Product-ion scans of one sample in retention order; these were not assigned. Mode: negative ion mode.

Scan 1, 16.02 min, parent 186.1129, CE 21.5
66.0886 (33), 69.9149 (368), 74.0991 (37), 112.9839 (43), 119.0014 (38), 125.0960 (565), 142.8969 (194), 158.8923 (302), 186.1126 (999)

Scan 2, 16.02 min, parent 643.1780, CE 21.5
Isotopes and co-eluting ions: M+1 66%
100.9323 (189), 115.9193 (464), 124.9898 (31), 158.9745 (999), 227.1036 (29), 239.7799 (31), 383.3571 (32), 393.2931 (28), 399.8231 (31), 479.0595 (35), 484.7663 (36)

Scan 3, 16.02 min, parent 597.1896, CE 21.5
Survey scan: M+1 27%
57.9367 (39), 100.9323 (139), 112.9843 (109), 115.9193 (369), 158.9746 (999), 325.9594 (45), 329.7628 (50), 467.2094 (48)

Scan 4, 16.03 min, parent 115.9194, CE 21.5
70.0879 (5), 70.0920 (26), 99.9243 (117), 115.9194 (999)

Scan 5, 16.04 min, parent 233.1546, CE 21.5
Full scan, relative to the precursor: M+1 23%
58.9498 (9), 64.0294 (9), 142.1246 (11), 188.9424 (21), 200.9394 (15), 230.9218 (10), 233.1542 (999)

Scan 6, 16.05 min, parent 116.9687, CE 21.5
99.9244 (999), 100.9245 (116), 116.9698 (59)

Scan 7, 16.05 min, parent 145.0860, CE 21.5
70.9350 (40), 83.0488 (21), 99.9243 (59), 100.9322 (732), 101.9324 (73), 115.9194 (999), 116.9194 (93), 116.9272 (33)

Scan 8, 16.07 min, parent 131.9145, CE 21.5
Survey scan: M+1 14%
99.9244 (73), 100.9323 (59), 115.9194 (999)

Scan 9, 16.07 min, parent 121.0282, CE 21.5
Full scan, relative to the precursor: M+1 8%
50.9709 (24), 66.9925 (31), 80.0296 (25), 94.0282 (33), 100.9245 (38), 121.0282 (999)

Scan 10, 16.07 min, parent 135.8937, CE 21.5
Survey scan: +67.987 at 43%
67.9763 (30), 70.8968 (182), 93.0331 (102), 135.8936 (999)

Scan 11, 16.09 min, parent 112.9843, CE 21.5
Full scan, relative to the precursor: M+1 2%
68.9943 (999), 112.9843 (103)

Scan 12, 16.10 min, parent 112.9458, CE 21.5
68.9943 (999)

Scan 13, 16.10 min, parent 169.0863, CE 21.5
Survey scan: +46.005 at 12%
97.0642 (95), 125.0598 (93), 125.0959 (999), 169.0859 (472)

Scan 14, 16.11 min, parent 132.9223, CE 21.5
100.9322 (106), 115.9194 (999), 116.9195 (42), 132.9222 (192)

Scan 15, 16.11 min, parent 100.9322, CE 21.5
99.9244 (227), 100.9017 (6), 100.9247 (204), 100.9322 (999), 100.9659 (6)

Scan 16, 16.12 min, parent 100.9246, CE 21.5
99.9244 (278), 100.9013 (6), 100.9246 (248), 100.9322 (999), 100.9665 (7)

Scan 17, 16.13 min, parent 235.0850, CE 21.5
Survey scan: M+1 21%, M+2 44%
73.9052 (127), 90.9320 (417), 95.0326 (149), 102.9321 (311), 103.9187 (272), 106.9266 (255), 109.8504 (130), 128.9845 (271), 145.0156 (999), 146.9587 (490), 173.0114 (179), 176.0241 (239), 178.0404 (386), 202.9392 (338), 221.7655 (138)

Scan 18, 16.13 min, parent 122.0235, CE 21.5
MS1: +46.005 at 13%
52.0251 (97), 78.9851 (82), 94.0284 (421), 95.0127 (111), 122.0236 (999)

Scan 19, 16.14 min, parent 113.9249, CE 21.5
57.0330 (11), 59.0486 (11), 68.9943 (345), 69.9976 (297), 71.0648 (27), 71.0686 (11), 97.9298 (136), 113.9249 (999)

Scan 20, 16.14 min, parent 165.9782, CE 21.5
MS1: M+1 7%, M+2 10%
134.0060 (20), 165.9781 (999)

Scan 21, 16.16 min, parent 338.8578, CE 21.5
75.0919 (54), 163.0336 (71), 163.1116 (380), 191.9453 (55), 247.8171 (100), 248.8255 (999), 255.0804 (67), 267.3042 (52)

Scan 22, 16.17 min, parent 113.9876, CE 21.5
57.0331 (24), 59.0488 (52), 68.9943 (999), 69.9976 (869), 70.0284 (20), 97.9299 (328), 113.9876 (175)

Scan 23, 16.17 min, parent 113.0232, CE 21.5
68.9943 (999)

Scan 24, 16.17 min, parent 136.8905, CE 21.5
56.9899 (19), 90.8815 (27), 93.0331 (226), 136.8906 (999)

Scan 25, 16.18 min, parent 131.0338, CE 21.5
51.0581 (30), 61.0533 (29), 70.0171 (194), 70.0213 (101), 85.0645 (123), 87.0437 (229), 95.9359 (29), 98.9377 (44), 99.9245 (314), 113.0228 (41), 113.9249 (999), 131.0337 (138)

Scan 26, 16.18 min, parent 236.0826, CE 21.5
57.9820 (68), 91.9297 (174), 103.9188 (291), 107.9000 (73), 107.9251 (115), 117.0653 (86), 145.9299 (130), 174.0087 (296), 176.0246 (686), 178.0401 (999), 187.1376 (77), 190.9286 (124), 236.0829 (276)

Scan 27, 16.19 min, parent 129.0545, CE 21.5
71.0379 (284), 71.0428 (479), 71.0462 (301), 71.0495 (167), 84.9373 (289), 84.9836 (230), 85.0281 (547), 86.0599 (165), 87.9051 (122), 99.9243 (999), 129.0547 (348)

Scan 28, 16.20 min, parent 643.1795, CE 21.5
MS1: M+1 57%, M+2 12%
71.0147 (98), 86.9791 (25), 100.9321 (220), 105.9550 (22), 115.9194 (570), 158.9746 (999), 244.3080 (25), 298.0752 (27)

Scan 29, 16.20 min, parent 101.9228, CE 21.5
99.9244 (999), 101.9227 (750)

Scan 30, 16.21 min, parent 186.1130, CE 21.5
69.9153 (352), 81.0451 (42), 125.0959 (469), 139.8885 (44), 142.8971 (124), 158.8924 (214), 186.1128 (999)

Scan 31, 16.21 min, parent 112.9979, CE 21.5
68.9943 (999)

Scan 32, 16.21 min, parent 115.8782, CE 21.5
99.9244 (999), 115.8790 (64)

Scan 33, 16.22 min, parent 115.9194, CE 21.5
70.0897 (14), 70.0940 (15), 99.9244 (113), 115.9194 (999)

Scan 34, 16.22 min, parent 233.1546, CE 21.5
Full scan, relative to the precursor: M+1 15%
52.0748 (10), 53.0112 (11), 56.9410 (9), 233.1541 (999)

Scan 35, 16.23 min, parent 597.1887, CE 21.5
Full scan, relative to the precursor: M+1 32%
70.0484 (94), 70.0527 (140), 84.0285 (27), 100.9323 (153), 112.9844 (99), 113.8410 (27), 115.9194 (431), 152.1014 (24), 158.9745 (999), 195.0604 (26), 311.8894 (29), 349.6693 (26), 461.0366 (28)

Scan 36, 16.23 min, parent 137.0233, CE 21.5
83.0054 (91), 93.0331 (937), 108.0202 (100), 137.0235 (999)

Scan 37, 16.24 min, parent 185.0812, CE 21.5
68.8963 (788), 68.9005 (754), 97.0643 (68), 123.0804 (113), 125.0956 (127), 140.8989 (595), 141.0909 (486), 156.8938 (999), 185.0813 (501)

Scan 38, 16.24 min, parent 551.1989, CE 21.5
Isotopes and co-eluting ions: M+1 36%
68.9941 (124), 71.0391 (50), 71.0439 (111), 71.0475 (57), 71.0508 (43), 112.9843 (999), 347.7607 (29)

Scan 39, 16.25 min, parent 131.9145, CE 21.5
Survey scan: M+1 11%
99.9244 (75), 100.9322 (59), 115.9194 (999)

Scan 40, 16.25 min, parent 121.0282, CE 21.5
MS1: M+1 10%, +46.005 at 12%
70.0199 (308), 94.0281 (37), 110.0515 (30), 118.1322 (31), 121.0282 (999)

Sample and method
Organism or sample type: Solanum lycopersicum
Mass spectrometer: Thermo Q Exactive Plus Orbitrap
Study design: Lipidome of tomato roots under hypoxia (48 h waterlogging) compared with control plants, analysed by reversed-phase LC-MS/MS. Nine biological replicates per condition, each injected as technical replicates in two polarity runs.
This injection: method: C30 reversed phase, negative mode; material: roots; strain: Moneymaker; treatment: control (no waterlogging); extract: isopropanol/chloroform/methanol lipid extraction
Study: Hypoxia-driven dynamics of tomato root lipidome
